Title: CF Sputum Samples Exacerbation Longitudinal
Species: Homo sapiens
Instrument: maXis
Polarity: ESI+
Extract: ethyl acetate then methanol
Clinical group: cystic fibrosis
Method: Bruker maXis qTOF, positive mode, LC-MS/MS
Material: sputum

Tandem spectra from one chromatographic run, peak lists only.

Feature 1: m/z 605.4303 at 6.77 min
605.4299 999, 506.3371 102, 332.9127 94, 487.8263 89, 172.1225 82, 546.3309 80, 507.2959 74, 159.0941 67, 264.9742 65, 199.0065 64, 456.8231 61, 474.7669 61, 546.7775 61, 380.8514 58

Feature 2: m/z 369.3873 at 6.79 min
324.3306 999, 325.3314 287, 369.3863 126, 257.9206 86, 239.9347 85, 276.8544 73, 292.9078 70, 129.0190 69, 312.8884 69, 288.9918 67, 151.1431 65, 279.9126 64, 243.8689 62, 318.9157 62

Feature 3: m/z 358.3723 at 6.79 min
358.3720 999, 326.8582 417, 340.3570 378, 314.3600 349, 106.0888 302, 203.9357 293, 197.8906 285, 217.8822 285, 236.9017 285, 242.9095 280, 252.9112 280, 291.9019 276, 194.9453 268, 305.8734 255

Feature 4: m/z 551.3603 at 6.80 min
551.3586 999, 356.0696 284, 418.8006 273, 381.0844 270, 358.3829 251, 379.0126 251, 372.8273 233, 422.3432 233, 440.7856 193, 451.4919 193, 414.8998 190, 446.9070 190, 495.1946 182, 278.9080 179

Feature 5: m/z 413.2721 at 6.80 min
160.0393 999, 352.8737 764, 274.8900 711, 370.8865 636, 337.2104 620, 343.8733 583, 362.7553 568, 354.2656 553, 374.2158 515, 162.9467 507, 171.0615 500, 184.0802 492, 342.2403 492, 314.9052 477

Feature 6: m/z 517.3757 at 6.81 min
517.3768 999, 338.9311 59, 346.6875 57, 245.0638 57, 356.8437 53, 393.0023 51, 428.8424 49, 385.3426 48, 123.0494 47, 454.9364 47, 309.1470 43, 404.8513 43, 400.8170 42, 405.1718 42

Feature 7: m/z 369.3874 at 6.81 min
324.3297 999, 325.3350 233, 369.3894 157, 290.8963 133, 277.0962 128, 320.8877 120, 214.8815 117, 222.0261 117, 290.0822 117, 325.3703 102, 119.0860 97, 173.0140 93, 95.0838 89, 284.8756 89

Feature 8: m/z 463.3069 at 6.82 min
463.3058 999, 139.0773 203, 152.9517 161, 395.3612 158, 317.9675 153, 239.1493 151, 396.8544 151, 298.9414 148, 387.8666 148, 374.0002 143, 316.9604 141, 351.1671 130, 190.9342 128, 334.8719 128

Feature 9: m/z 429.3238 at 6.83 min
429.3228 999, 324.3345 101, 370.8904 49, 326.9841 45, 292.8922 43, 186.0353 41, 370.2112 41, 416.8154 40, 267.1654 39, 350.8912 39, 120.9896 39, 197.0768 37, 352.8713 35, 355.8894 35

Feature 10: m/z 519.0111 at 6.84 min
517.3753 999, 442.4917 955, 451.4867 561, 517.3044 438, 479.0947 374, 385.8585 335, 477.7732 335, 490.7670 335, 369.3692 320, 360.3599 315, 480.0829 305, 423.7800 300, 498.9980 295, 507.9865 290

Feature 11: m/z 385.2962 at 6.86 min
385.2982 999, 324.3276 495, 234.9057 320, 163.9528 311, 209.0749 294, 330.8750 294, 262.9082 289, 161.9603 263, 263.1728 263, 246.0867 250, 262.9404 250, 295.0487 250, 188.9211 245, 332.0635 245

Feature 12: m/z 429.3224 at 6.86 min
429.3233 999, 427.3724 183, 341.8759 180, 336.8752 172, 255.1824 170, 222.0172 167, 324.3259 162, 276.8975 156, 262.7823 151, 348.8698 151, 350.8834 148, 361.2634 146, 321.1052 143, 339.0520 143

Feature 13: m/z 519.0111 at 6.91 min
517.3740 999, 507.4880 194, 498.9839 125, 391.7762 116, 480.4865 113, 502.3995 110, 385.8546 106, 494.2562 106, 451.5011 104, 329.2516 102, 508.0134 102, 463.0117 101, 460.5056 99, 433.4812 95

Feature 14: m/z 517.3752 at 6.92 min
517.3767 999, 222.9950 120, 352.3391 116, 117.0899 114, 475.1754 106, 277.2122 101, 356.8775 101, 383.8478 94, 394.3448 92, 374.9052 90, 339.2060 89, 429.3866 87, 510.5419 87, 452.8207 86

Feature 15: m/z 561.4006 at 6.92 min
561.4009 999, 442.5003 462, 363.8629 456, 454.8006 444, 245.0949 407, 507.3721 407, 370.8777 351, 325.2769 345, 323.2199 339, 350.3098 333, 434.0054 327, 304.2640 321, 400.3470 321, 351.2417 314

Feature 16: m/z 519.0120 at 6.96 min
517.3796 999, 353.1240 714, 357.1445 541, 460.8303 526, 481.0151 518, 507.5245 503, 474.2517 473, 408.4794 451, 459.3234 451, 498.4993 428, 398.8432 421, 451.4919 421, 464.3659 421, 402.8516 413

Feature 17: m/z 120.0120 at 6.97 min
107.0759 999, 92.0519 550, 103.0573 477, 116.9349 394

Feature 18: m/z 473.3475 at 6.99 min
247.2557 999, 189.0086 964, 352.7950 857, 187.1472 820, 358.8955 809, 124.0449 761, 382.0446 750, 226.9191 666, 386.8873 654, 414.2758 654, 149.1338 619, 292.8966 619, 334.9051 606, 337.2332 571

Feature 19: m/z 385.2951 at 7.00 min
385.2953 999, 134.9541 334, 273.8525 277, 298.2227 273, 336.8897 269, 304.3265 257, 107.0862 253, 285.1725 253, 264.2879 245, 364.7670 241, 373.3001 232, 250.2607 228, 328.9917 228, 324.3229 224

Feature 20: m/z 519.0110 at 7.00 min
489.4882 999, 424.4849 864, 498.4906 741, 517.3525 515, 97.0657 484, 477.0122 447, 468.0270 435, 429.7991 423, 492.5851 417, 435.8648 405, 404.8673 392, 442.4885 392, 472.8342 392, 416.1250 368

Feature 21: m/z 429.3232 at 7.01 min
311.2972 999, 429.3268 691, 276.8875 372, 312.3122 368, 387.8666 320, 331.3965 296, 402.4124 288, 99.0483 280, 185.0729 276, 331.2408 276, 314.3475 272, 372.8465 272, 355.2364 268, 288.0047 260

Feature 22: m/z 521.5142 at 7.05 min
498.4988 999, 424.4840 770, 499.1884 506, 158.9711 459, 446.7892 446, 432.8577 439, 266.1547 432, 498.4663 432, 442.9861 412, 443.4973 405, 480.4846 405, 490.8419 405, 376.9774 398, 404.8313 398

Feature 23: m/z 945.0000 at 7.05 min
944.9972 999, 574.6835 603, 849.7592 547, 942.5119 433, 334.0065 424, 808.5646 386, 424.2553 367, 722.6664 349, 766.6843 320, 786.6617 320, 940.6371 283, 940.5761 245, 841.6624 226, 829.2603 198

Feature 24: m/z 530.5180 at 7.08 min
473.2968 999, 104.1092 644, 420.8231 483, 451.5088 444, 384.0740 427, 433.5029 400, 501.7440 377, 489.0975 366, 405.4081 361, 469.8198 361, 101.0649 355, 431.8438 350, 443.5098 350, 480.5045 344

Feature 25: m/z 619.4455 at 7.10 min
619.4436 999, 539.9977 68, 540.0275 45, 570.8161 36, 456.9805 35, 170.9678 34, 104.1085 32, 314.2134 32, 562.3698 32, 297.1308 30, 337.2953 30, 376.1818 29, 504.8336 29, 506.5118 28

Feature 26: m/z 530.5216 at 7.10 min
451.5131 999, 391.7817 905, 498.4932 858, 510.0057 858, 403.7549 811, 175.1330 740, 312.7405 681, 325.0724 681, 226.9503 670, 437.4908 635, 508.8166 611, 324.8822 599, 104.1074 588, 428.7971 588

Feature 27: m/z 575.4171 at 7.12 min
575.4193 999, 348.7917 42, 140.9683 41, 337.1089 40, 305.1360 39, 385.1707 32, 140.1449 32, 273.1515 31, 392.8366 31, 499.2907 29, 558.8733 28, 197.0824 26, 392.8642 25, 494.7872 24

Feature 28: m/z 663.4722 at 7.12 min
663.4755 999, 528.8431 273, 187.0819 246, 263.1180 246, 499.6554 233, 271.1127 216, 513.2526 207, 513.2165 202, 418.8128 194, 661.1094 194, 573.7726 189, 438.8364 185, 422.8587 180, 420.2109 167

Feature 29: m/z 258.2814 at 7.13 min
236.9494 999, 234.9421 634, 218.9351 536, 230.9208 432, 107.0841 408, 198.9138 396, 222.9345 396, 235.9500 390, 200.9314 384, 254.9632 384, 182.9644 378, 237.9658 378, 232.9363 366, 256.3059 353

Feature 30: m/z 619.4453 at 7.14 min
619.4470 999, 540.0350 307, 539.9969 279, 524.8321 259, 431.1617 247, 414.8430 239, 496.8035 239, 471.8667 231, 528.9437 215, 251.1261 211, 544.8433 211, 484.5308 207, 418.8983 203, 460.7961 203

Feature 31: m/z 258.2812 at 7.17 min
216.9303 999, 218.9436 899, 234.9411 678, 236.9529 594, 200.9284 573, 198.9239 410, 199.9200 389, 206.8850 363, 95.0819 315, 175.0250 315, 252.9516 315, 137.0266 310, 243.9497 310, 237.9506 305

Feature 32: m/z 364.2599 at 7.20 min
362.2420 999, 302.8827 595, 333.0652 579, 250.2518 541, 232.0866 488, 135.0096 473, 309.9138 458, 355.2402 458, 346.2652 450, 305.9326 435, 105.1080 427, 166.9478 427, 300.8857 427, 321.3835 427

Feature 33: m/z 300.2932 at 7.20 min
112.0817 999, 212.9208 943, 252.9144 879, 294.9222 591, 254.9440 576, 248.9421 536, 213.9286 519, 253.9599 512, 251.9405 503, 160.9318 488, 298.0303 480, 274.1589 471, 239.9378 464, 231.9260 456

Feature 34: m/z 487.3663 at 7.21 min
487.3657 999, 305.9152 28, 365.1662 27, 339.2243 26, 378.8267 25, 387.0126 25, 402.8316 23, 383.1580 23, 380.2147 22, 354.9064 22, 312.9306 21, 319.1859 20, 306.8592 20, 413.2152 20

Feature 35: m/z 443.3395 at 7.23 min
443.3374 999, 368.8492 32, 319.1930 26, 331.2335 26, 321.2300 25, 323.2235 25, 415.2891 25, 330.8497 24, 334.8764 24, 315.8984 23, 341.2387 23, 343.2019 23, 273.9843 23, 294.8641 22

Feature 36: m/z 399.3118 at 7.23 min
399.3130 999, 329.8766 119, 141.0534 104, 188.9183 101, 303.8510 97, 299.9091 92, 297.8963 91, 330.9040 91, 337.2238 90, 356.8963 90, 292.9024 88, 339.8697 87, 246.1523 85, 356.2274 83

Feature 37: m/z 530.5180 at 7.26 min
389.7345 999, 368.3219 888, 268.1520 846, 397.9812 846, 424.3127 846, 458.8458 846, 513.9968 846, 388.9099 763, 457.1464 763, 510.7938 763, 448.1700 749, 454.9025 749, 502.8278 721, 211.1490 708

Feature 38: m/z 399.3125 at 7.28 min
399.3109 999, 313.2143 331, 194.9369 285, 312.8865 285, 300.9267 230, 198.9756 221, 337.1930 208, 163.0138 204, 332.2267 198, 185.0729 195, 324.3480 188, 226.8861 185, 349.1115 185, 118.9232 182

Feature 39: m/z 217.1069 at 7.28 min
217.1057 999, 192.9442 479, 123.0207 472, 163.1206 465, 171.9685 458, 181.9913 458, 182.9860 451, 131.0036 444, 134.0655 444, 200.9484 437, 155.9220 416, 199.9987 395, 191.9423 381, 103.0613 347

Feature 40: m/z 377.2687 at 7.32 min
312.9138 999, 294.9001 779, 289.9263 465, 313.2018 415, 180.9617 408, 234.9403 402, 274.8905 364, 272.1459 358, 310.9166 358, 322.3761 352, 297.1548 346, 331.8858 339, 293.8637 327, 154.9420 320

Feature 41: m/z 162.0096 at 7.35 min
134.0977 999, 135.1067 867, 133.9848 500, 88.9549 479, 120.0828 479, 142.9864 437, 97.9599 430, 121.0246 430, 146.0821 423, 104.0537 395, 106.0691 340, 118.0653 326, 148.1172 312, 97.9914 305

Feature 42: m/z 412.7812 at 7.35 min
337.2080 999, 372.2745 992, 319.2019 673, 370.8817 598, 352.3591 578, 301.1454 571, 388.8917 557, 378.2033 550, 230.9359 496, 338.4110 489, 373.3001 489, 339.2244 476, 314.3616 462, 372.7746 462

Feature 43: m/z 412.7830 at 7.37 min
337.2079 999, 339.2251 559, 162.9491 548, 319.2003 508, 388.8902 497, 196.9595 485, 320.2052 457, 372.7927 428, 350.8670 400, 321.2124 388, 337.0834 371, 372.2742 371, 352.8648 365, 180.9578 360

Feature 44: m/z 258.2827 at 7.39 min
236.9521 999, 200.9255 646, 216.9366 586, 158.9310 548, 254.9536 548, 230.9359 526, 198.9260 488, 200.9512 466, 191.0470 458, 194.9033 436, 165.9285 421, 140.9116 398, 199.9256 376, 234.9399 368

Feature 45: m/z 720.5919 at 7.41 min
184.0749 999, 239.2324 91, 464.6919 89, 185.0753 84, 606.1666 82, 316.1319 79, 443.9416 76, 215.1266 70, 346.1763 70, 297.0725 64, 466.7835 64, 577.5201 61, 311.3027 60, 485.8064 59

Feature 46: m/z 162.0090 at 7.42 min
135.1042 999, 146.0992 580, 124.8530 538, 145.0810 538, 144.9636 487, 158.9714 478, 116.9370 461, 159.0916 461, 141.9578 427, 107.0594 418, 148.1123 418, 105.0713 401, 120.0697 384, 134.1530 307

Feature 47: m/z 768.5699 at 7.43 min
184.0738 999, 627.5344 565, 709.5152 404, 711.5228 298, 625.5560 280, 628.5381 268, 766.5893 268, 626.5645 264, 354.9364 251, 464.3401 251, 765.5305 251, 362.9372 234, 267.2728 230, 330.2827 225

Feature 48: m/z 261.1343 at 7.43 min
236.9467 999, 218.9393 674, 180.9269 602, 189.0770 587, 134.9448 491, 215.9622 452, 169.0191 444, 186.9349 428, 234.9362 428, 134.0516 420, 131.0000 412, 247.1243 412, 191.9420 404, 216.9285 404

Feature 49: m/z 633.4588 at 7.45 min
633.4585 999, 330.9112 196, 364.7670 158, 334.8982 151, 259.1622 146, 472.8442 141, 585.3767 137, 509.9260 129, 386.9069 125, 566.7911 122, 337.1016 120, 502.8144 120, 377.2672 117, 429.2670 115

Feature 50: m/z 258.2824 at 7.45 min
236.9517 999, 252.9500 937, 200.9297 849, 216.9330 778, 255.9587 672, 208.9051 663, 199.9175 601, 119.0882 575, 189.0469 557, 222.9374 557, 192.9331 530, 218.9380 521, 234.9290 477, 200.9462 451

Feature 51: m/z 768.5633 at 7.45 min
184.0748 999, 627.5422 294, 577.8223 164, 125.0039 141, 554.8110 134, 185.0694 130, 602.5609 130, 641.7773 127, 465.2626 123, 672.6575 123, 508.3723 121, 653.6953 118, 652.2205 116, 672.7711 114

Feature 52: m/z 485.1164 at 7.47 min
485.1204 999, 371.2649 599, 296.9799 582, 119.0904 573, 338.1328 530, 372.7658 513, 399.2010 504, 423.1984 504, 343.2019 495, 408.2340 478, 378.8344 469, 282.1078 460, 482.2715 460, 345.0700 443

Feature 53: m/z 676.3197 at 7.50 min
676.3148 999, 590.7675 480, 566.2795 383, 536.8063 330, 400.7692 291, 553.7802 291, 441.3707 286, 526.0322 276, 475.9652 262, 481.2421 252, 625.7800 252, 404.0988 247, 442.1027 247, 543.7800 247

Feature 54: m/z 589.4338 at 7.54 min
589.4340 999, 179.0473 141, 394.9181 118, 341.2617 111, 545.3823 104, 582.8275 100, 476.1606 93, 340.0972 91, 454.8587 90, 429.8940 88, 503.2474 86, 277.1823 84, 466.7878 84, 257.1190 83

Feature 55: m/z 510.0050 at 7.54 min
415.2526 999, 394.8943 695, 373.7578 500, 389.8995 492, 378.8460 460, 396.3630 460, 444.7932 460, 453.5240 460, 388.9255 445, 442.9902 437, 469.3195 437, 404.8473 421, 442.8744 421, 405.8410 390

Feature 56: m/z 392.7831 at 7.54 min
149.0237 999, 372.2755 770, 339.2243 590, 313.2247 578, 340.2220 536, 282.1814 433, 386.0657 433, 150.0270 421, 362.2627 421, 369.9048 415, 320.2499 409, 326.8997 409, 248.1672 403, 381.2826 397

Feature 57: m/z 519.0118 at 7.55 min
498.4988 999, 507.4948 660, 480.4783 440, 199.0093 378, 451.5046 378, 369.0594 361, 319.1503 356, 509.9890 350, 450.7268 344, 354.1195 333, 386.0618 327, 413.2435 327, 495.2610 322, 476.3430 316

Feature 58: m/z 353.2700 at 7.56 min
230.9280 999, 300.9095 971, 236.9170 657, 184.0741 601, 285.1767 509, 330.9438 500, 349.7364 500, 127.1001 481, 204.9288 481, 235.9164 481, 146.9858 472, 200.9145 462, 264.2684 462, 306.9972 462

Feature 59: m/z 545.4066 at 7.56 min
545.4072 999, 464.3144 69, 168.9855 63, 424.9812 59, 501.1245 59, 337.2770 57, 450.8282 57, 301.2237 57, 357.1407 54, 357.2047 54, 386.4725 54, 251.1451 53, 370.9122 52, 451.6780 50

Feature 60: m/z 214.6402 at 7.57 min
200.9502 999, 191.9394 899, 182.9348 453, 156.0538 433, 164.9328 426, 150.0977 406, 171.0979 373, 174.9250 360, 149.0123 346, 194.0183 340, 194.9104 340, 134.9772 293, 158.9310 253, 116.0028 240

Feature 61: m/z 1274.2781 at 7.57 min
353.2680 999, 943.9940 580, 355.2702 326, 1199.1198 313, 353.3148 275, 1175.5300 262, 356.2875 245, 945.0078 241, 1186.9802 233, 207.0826 212, 1192.4718 199, 349.7737 186, 354.2715 178, 731.7039 178

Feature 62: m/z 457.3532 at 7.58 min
457.3545 999, 331.2190 132, 364.9229 89, 405.3600 89, 174.1283 88, 364.0072 88, 326.1425 86, 295.6849 85, 369.8474 84, 213.9751 82, 413.2111 82, 332.2448 81, 360.0199 81, 235.1437 76

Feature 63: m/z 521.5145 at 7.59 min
442.4904 999, 184.0752 944, 498.9972 858, 391.3234 645, 498.5050 559, 460.3134 535, 97.1010 503, 170.9756 488, 174.0942 488, 443.4930 488, 448.6926 488, 474.7719 488, 507.5161 480, 479.3448 456

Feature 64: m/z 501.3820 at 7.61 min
501.3784 999, 140.1472 110, 426.8212 102, 345.2105 101, 297.9375 99, 420.8517 99, 267.9141 97, 407.8441 93, 135.0027 90, 472.3294 90, 340.9382 88, 400.0006 88, 194.9786 86, 322.8691 86

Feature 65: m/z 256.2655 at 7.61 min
216.9311 999, 234.9406 761, 121.0815 658, 133.9917 579, 237.9474 531, 204.9146 507, 98.0624 468, 244.9298 468, 137.0266 452, 222.9404 452, 187.1009 436, 200.9078 436, 253.9536 428, 158.9249 420

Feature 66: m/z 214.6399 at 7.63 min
149.0155 999, 132.0064 814, 171.1135 522, 133.0098 509, 109.0682 503, 133.0351 490, 129.0325 423, 191.9448 410, 112.9940 377, 154.9420 377, 101.9551 364, 143.9972 364, 98.9790 357, 131.0048 357

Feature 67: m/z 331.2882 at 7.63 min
123.1189 999, 131.0022 900, 93.0705 842, 311.2009 735, 201.9455 603, 109.1002 553, 97.1030 537, 124.9998 512, 295.1854 503, 239.9347 495, 214.9778 487, 288.9309 471, 232.9333 462, 284.9865 454

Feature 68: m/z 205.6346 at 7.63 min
131.0020 999, 112.9905 638, 149.0143 524, 178.9461 227, 131.0228 221, 95.0849 213, 167.0222 201, 133.0030 186, 115.0295 178, 100.9777 172, 162.9757 172, 137.1361 163, 152.0375 151, 160.9243 146

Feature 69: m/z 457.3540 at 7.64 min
313.2086 999, 295.1949 988, 331.2179 933, 457.3500 913, 332.2207 487, 314.2130 355, 296.2036 174, 317.1989 146, 349.2287 118, 137.1407 111, 253.1170 109, 261.1501 105, 360.0563 103, 415.2415 101

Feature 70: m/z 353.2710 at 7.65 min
295.1952 999, 149.0117 923, 131.0034 805, 331.2194 649, 314.2108 445, 130.9772 412, 332.2283 398, 222.9107 360, 335.2097 360, 114.0242 346, 302.8666 341, 315.2089 341, 132.0133 336, 114.0923 312

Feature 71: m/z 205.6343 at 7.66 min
131.0029 999, 149.0126 626, 112.9911 620, 98.9740 431, 149.1216 208, 132.9318 186, 109.1030 177, 132.0096 162, 151.0037 162, 166.9735 159, 125.9886 156, 174.0627 150, 180.9510 150, 110.9741 144

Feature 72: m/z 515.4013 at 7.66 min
350.2609 999, 350.7626 509, 351.2630 161, 352.2601 92, 370.7741 71, 313.2719 64, 231.1425 55, 417.2380 48

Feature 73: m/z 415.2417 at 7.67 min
331.2194 999, 295.1964 683, 313.2068 634, 413.3263 294, 112.9918 131, 296.1976 123, 332.2238 120, 314.2127 117, 349.2325 114, 315.2176 106, 137.0260 102, 181.0314 97, 337.2065 94, 333.2141 87

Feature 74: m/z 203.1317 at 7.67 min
149.0123 999, 131.0027 936, 112.9931 842, 98.9763 597, 161.9408 358, 158.9736 339, 115.0914 333, 171.0511 333, 160.9722 295, 136.0058 289, 118.9970 283, 100.9928 276, 195.0425 270, 162.0091 258

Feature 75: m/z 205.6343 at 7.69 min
131.0016 999, 103.0230 414, 175.0698 401, 149.1046 363, 183.9483 363, 173.9708 350, 112.9945 337, 174.9855 337, 170.9678 331, 164.9762 325, 134.9957 318, 182.9833 299, 150.0173 293, 98.9770 261

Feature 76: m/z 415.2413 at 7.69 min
313.2083 999, 413.3266 519, 331.2169 517, 295.1972 411, 338.2141 239, 337.2085 236, 339.2196 207, 314.2140 197, 167.0430 192, 332.2196 190, 273.1613 180, 189.0160 175, 150.0075 170, 322.2153 170

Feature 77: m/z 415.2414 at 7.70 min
313.2051 999, 331.2181 550, 125.0003 458, 339.2289 414, 413.3315 358, 357.2423 349, 282.9508 327, 324.8643 323, 215.0974 314, 119.0947 305, 295.2010 301, 137.0242 297, 95.0896 288, 338.2268 288

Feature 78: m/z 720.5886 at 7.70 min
184.0748 999, 577.5199 126, 185.0779 105, 720.5933 85, 165.1066 45, 326.9697 44, 717.9234 41, 104.1108 40, 184.1086 40

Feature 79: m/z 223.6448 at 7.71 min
131.0028 999, 140.9613 908, 176.9837 790, 149.0227 718, 144.0019 645, 179.1139 608, 173.9341 599, 221.9283 581, 150.1270 545, 103.0250 509, 186.9294 509, 123.1179 500, 122.9523 472, 166.0670 472

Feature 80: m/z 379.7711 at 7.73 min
313.2099 999, 331.2227 715, 349.2453 651, 177.0715 641, 290.9370 578, 330.9241 550, 354.3105 541, 266.8987 532, 288.8937 522, 335.1277 522, 288.1905 513, 301.1926 513, 313.9171 513, 216.9930 504

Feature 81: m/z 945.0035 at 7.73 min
945.0173 999, 930.6779 802, 851.4656 685, 800.2446 628, 786.7230 581, 604.6046 546, 742.6187 546, 741.5886 511, 751.8506 511, 540.8695 465, 826.3171 465, 839.6946 465, 808.5646 453, 555.2752 442

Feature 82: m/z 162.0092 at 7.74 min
135.1069 999, 146.0825 902, 160.1023 663, 145.0858 530, 148.1108 504, 101.9350 486, 116.9753 486, 106.0619 469, 132.0819 469, 153.0773 469, 116.9338 460, 134.0976 460, 156.9451 433, 146.1088 141

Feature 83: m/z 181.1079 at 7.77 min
152.9509 999, 105.0060 579, 108.0770 579, 120.0457 579, 119.0187 570, 179.0526 552, 140.9636 535, 134.9437 517, 158.9736 517, 102.9705 491, 116.0028 456, 136.9730 456, 146.9930 447, 150.1294 438

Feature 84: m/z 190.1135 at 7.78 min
149.1203 999, 153.0231 596, 110.0160 526, 91.0522 500, 108.9082 473, 119.0882 473, 105.9482 447, 159.1041 438, 173.0585 438, 146.0776 430, 106.9009 377, 165.0274 368, 163.9732 359, 183.0398 342

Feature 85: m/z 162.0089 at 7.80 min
97.9934 999, 134.0961 943, 121.0862 897, 138.9787 629, 128.0623 601, 146.0838 583, 149.1223 555, 145.0714 509, 122.9501 462, 116.9306 453, 135.1033 407, 116.0349 370, 105.0713 361, 118.0632 324

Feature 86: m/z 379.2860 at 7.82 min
319.1944 999, 294.9008 991, 184.0752 904, 337.2048 606, 264.8349 598, 258.8835 574, 312.9214 551, 361.2142 519, 303.1936 496, 339.8734 480, 356.2161 480, 292.8956 472, 118.9254 440, 140.1732 433

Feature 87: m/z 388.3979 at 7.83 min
388.3957 999, 361.2066 260, 252.9144 213, 357.2423 213, 370.2686 213, 294.3244 195, 294.3654 192, 343.1964 185, 357.7239 185, 284.8958 181, 289.1609 181, 214.9194 171, 276.9505 171, 362.2134 171

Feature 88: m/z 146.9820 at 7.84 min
131.9644 999, 134.1000 701, 120.0820 622, 133.9802 543, 88.9564 517, 105.9523 517, 135.1078 500, 123.9629 456, 124.0183 438, 134.9425 421, 106.0036 403, 104.0131 386, 142.1808 263, 106.0302 193

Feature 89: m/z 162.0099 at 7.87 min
134.0972 999, 135.1061 892, 124.9776 678, 133.9802 616, 152.9566 562, 136.0429 366, 148.1172 357, 149.1210 312, 135.8712 178, 129.8454 54

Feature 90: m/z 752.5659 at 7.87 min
389.3099 999, 390.3412 306, 553.2625 303, 749.5082 269, 390.3148 254, 184.0726 244, 339.2976 204, 107.0861 198, 464.3101 195, 364.2702 192, 541.2305 192, 236.0846 186, 609.5080 186, 709.5051 186

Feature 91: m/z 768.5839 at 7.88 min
184.0757 999, 768.5903 328, 709.5262 290, 627.5337 244, 710.5132 164, 146.9834 131, 553.2580 127, 766.5744 115, 107.0861 112, 563.5415 112, 360.2503 104, 120.9700 92, 424.1487 91, 626.7761 91
